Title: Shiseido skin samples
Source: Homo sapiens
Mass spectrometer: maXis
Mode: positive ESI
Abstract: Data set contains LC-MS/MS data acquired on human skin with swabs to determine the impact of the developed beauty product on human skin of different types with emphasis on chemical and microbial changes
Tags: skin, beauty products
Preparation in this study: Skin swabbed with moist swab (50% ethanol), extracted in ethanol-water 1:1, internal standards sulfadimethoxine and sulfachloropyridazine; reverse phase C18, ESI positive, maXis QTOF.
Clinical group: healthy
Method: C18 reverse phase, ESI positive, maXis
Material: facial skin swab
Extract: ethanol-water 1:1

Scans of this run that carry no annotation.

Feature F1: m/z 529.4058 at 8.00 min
strong (>30%): 529.405
medium (5-30%): 527.392 526.375 513.209 497.363 454.772 376.056 331.265 322.816 243.123 223.055 184.071 175.134 173.995 80.947 76.973
weak (<5%): 398.450 327.350 277.968 175.807

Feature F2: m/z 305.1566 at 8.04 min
strong (>30%): 305.157
medium (5-30%): 285.270 281.901 274.881 264.194 263.881 221.909
weak (<5%): 303.179 286.816 270.818 265.890 262.893

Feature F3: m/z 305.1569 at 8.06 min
strong (>30%): 305.159
medium (5-30%): 271.047 252.912 245.881 244.885 221.865 217.880 214.022 210.066 204.854
weak (<5%): 277.033

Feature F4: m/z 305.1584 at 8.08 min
strong (>30%): 303.132 269.864 267.264 261.154 244.885 231.147 213.002 169.095
medium (5-30%): 302.832

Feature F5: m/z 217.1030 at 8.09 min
strong (>30%): 217.102
medium (5-30%): 194.974 80.944

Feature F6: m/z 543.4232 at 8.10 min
strong (>30%): 543.425
medium (5-30%): 541.445 486.313 482.730 408.823 404.329 403.153 382.803 359.146 355.878 342.843 334.243 313.284 287.928 284.831 222.908 198.867 187.146 144.082
weak (<5%): 540.385 524.784 484.698

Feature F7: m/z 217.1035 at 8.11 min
strong (>30%): 217.105
medium (5-30%): 107.061
weak (<5%): 100.015

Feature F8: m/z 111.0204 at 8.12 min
strong (>30%): 109.021 100.955 100.017 98.961 97.007 91.007
medium (5-30%): 101.008 100.103 99.984

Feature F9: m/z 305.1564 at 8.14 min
strong (>30%): 305.156
medium (5-30%): 252.169
weak (<5%): 281.905 239.225

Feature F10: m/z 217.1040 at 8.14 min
strong (>30%): 217.106
weak (<5%): 115.941

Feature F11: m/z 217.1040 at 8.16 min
strong (>30%): 217.103
medium (5-30%): 135.930

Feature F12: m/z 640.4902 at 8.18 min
strong (>30%): 640.491 308.225
medium (5-30%): 638.519 631.922 628.826 625.470 623.489 621.094 554.409 468.716 461.806 458.287 400.320 392.738 378.275 370.243 367.312 367.148 351.268 350.254 348.254 342.777 326.288 311.299 283.259 278.216 259.132 240.960 236.204 219.156 175.153 131.081 119.087 95.082 91.063 91.023

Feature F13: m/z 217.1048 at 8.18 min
strong (>30%): 217.103
medium (5-30%): 215.091 210.178 175.064 171.959 153.929 134.926

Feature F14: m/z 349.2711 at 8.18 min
strong (>30%): 349.270 332.302
medium (5-30%): 331.296 302.830 296.279 147.078 101.959
weak (<5%): 288.926 266.294 114.067

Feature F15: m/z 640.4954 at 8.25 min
strong (>30%): 640.499 447.335 418.337
medium (5-30%): 637.418 625.456 624.505 528.799 525.293 513.215 505.356 492.398 486.436 462.693 427.746 386.331 376.284 370.227 369.231 369.141 365.250 332.266 308.225 307.146 284.056 266.866 258.228 245.139 191.183 189.129 185.888 147.117 112.076
weak (<5%): 440.116 380.119 351.294 313.209

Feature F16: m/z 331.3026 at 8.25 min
strong (>30%): 331.301
medium (5-30%): 329.236 313.285 312.022 308.942 308.902 268.276 254.291 201.867 190.902 132.984 115.060

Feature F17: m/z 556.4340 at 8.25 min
strong (>30%): 556.437
medium (5-30%): 554.374 553.433 553.407 553.370 550.641 537.379 520.637 508.771 466.818 420.314 311.201 310.219 309.242 308.213 292.250 290.212 254.245 223.167 196.128 187.164 184.895 161.128 143.088 123.948 109.066
weak (<5%): 554.422 554.057 545.208 351.044 297.310

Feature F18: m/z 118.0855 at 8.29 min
strong (>30%): 118.086
weak (<5%): 105.492

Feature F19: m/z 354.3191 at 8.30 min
strong (>30%): 354.321 331.304 182.896 131.091
medium (5-30%): 338.865 336.228 314.284 259.051 216.073 210.782

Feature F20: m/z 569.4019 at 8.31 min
strong (>30%): 569.407
medium (5-30%): 567.368 566.929 548.351 539.499 536.991 528.005 491.300 453.850 343.079 322.253 282.281 258.071 218.933 207.017 175.129 157.083
weak (<5%): 515.438 471.125 447.816 401.767 317.280 311.308

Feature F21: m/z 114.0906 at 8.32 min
strong (>30%): 114.090
medium (5-30%): 97.067

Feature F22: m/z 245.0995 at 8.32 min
strong (>30%): 245.099
medium (5-30%): 238.922 191.082 176.089

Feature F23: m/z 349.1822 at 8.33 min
strong (>30%): 349.187
medium (5-30%): 314.307 289.894 284.811 278.141 200.878
weak (<5%): 99.112

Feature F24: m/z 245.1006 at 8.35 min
strong (>30%): 242.082 154.083 118.942
medium (5-30%): 198.048

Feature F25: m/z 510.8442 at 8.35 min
strong (>30%): 509.322 508.392 490.759 485.949 484.279 453.390 358.811 340.127 308.229 306.759 233.190 217.921 175.036 124.088 82.946
medium (5-30%): 343.313 281.140

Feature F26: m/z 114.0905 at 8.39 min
strong (>30%): 114.093
medium (5-30%): 114.066

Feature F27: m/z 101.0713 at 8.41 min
strong (>30%): 101.072

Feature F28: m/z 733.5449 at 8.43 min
strong (>30%): 733.541
weak (<5%): 731.524 731.344 731.059 729.995 722.227 707.475 696.693 694.798 671.675 649.002 610.888 604.396 582.657 580.726 531.763 526.698 505.232 492.320 481.258 468.729 411.366 410.416 407.314 389.258 373.886 330.807 318.033 299.058 274.207 209.151 173.123 162.907 135.048

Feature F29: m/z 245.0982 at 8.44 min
strong (>30%): 245.096 227.042 199.972
medium (5-30%): 181.978
weak (<5%): 180.170

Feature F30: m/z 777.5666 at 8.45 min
strong (>30%): 777.573
medium (5-30%): 775.583 760.570 710.956 648.452 636.448 622.671 533.310 503.398 457.967 424.723 423.151 399.242 370.964 335.993 302.822 284.266 265.250 231.117 226.136 204.064 135.108 100.084
weak (<5%): 649.398 514.229 492.249 476.284 234.006

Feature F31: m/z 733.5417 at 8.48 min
strong (>30%): 733.541
medium (5-30%): 731.529 731.478 731.387 718.997 713.986 695.523 664.573 594.395 593.451 593.205 567.872 547.640 531.313 501.350 494.732 492.442 471.217 446.724 302.828 291.225 289.170 201.080 190.903 185.117
weak (<5%): 591.400 523.371 473.904 146.826

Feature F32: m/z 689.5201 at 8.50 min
strong (>30%): 687.512 686.439 672.194 644.912 638.592 552.950 420.807 418.729 387.207 358.815 284.062 206.894 159.113
medium (5-30%): 619.983 618.698 617.749 547.628 503.416 485.206 393.003

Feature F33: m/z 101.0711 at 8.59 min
strong (>30%): 101.071
medium (5-30%): 100.081

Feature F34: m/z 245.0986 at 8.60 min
strong (>30%): 245.098
medium (5-30%): 219.147 219.118 218.025 187.124 153.960
weak (<5%): 93.888

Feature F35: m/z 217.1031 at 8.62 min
strong (>30%): 217.103
medium (5-30%): 80.947

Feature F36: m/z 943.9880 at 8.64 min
strong (>30%): 943.995
medium (5-30%): 932.920 931.574 895.938 860.589 853.576 825.619 814.774 784.232 742.541 738.527 724.064 716.467 659.500 649.325 609.993 607.753 587.557 578.423 576.703 576.415 564.647 501.377 488.403 471.169 438.808 419.948 370.788 362.847 284.818 202.062 190.901 175.129 149.132
weak (<5%): 750.102

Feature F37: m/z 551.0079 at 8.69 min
strong (>30%): 537.999 512.673 486.729 453.307 384.740 352.799 327.862 313.279 284.805 283.283 282.867 269.136 251.049 228.205 227.200 207.010 185.059 183.173 166.942 161.006 133.973
medium (5-30%): 549.474 482.365 439.740 431.958 427.140 377.831 366.862 350.979 333.263 296.256 288.838 281.946 269.283 151.148 99.116

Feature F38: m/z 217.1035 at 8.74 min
strong (>30%): 217.106
medium (5-30%): 215.110 151.936 136.072
weak (<5%): 203.899 152.818

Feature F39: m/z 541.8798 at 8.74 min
strong (>30%): 227.198
medium (5-30%): 539.399 523.386 505.668 485.739 463.247 429.270 374.879 370.672 331.004 296.055 287.148 283.273 282.825 228.125 206.867 151.005 146.041 145.105

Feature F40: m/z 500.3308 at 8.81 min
strong (>30%): 500.330 473.793 434.733 320.865 304.840 227.203 162.925
medium (5-30%): 360.708 314.770 314.193 305.139 284.815
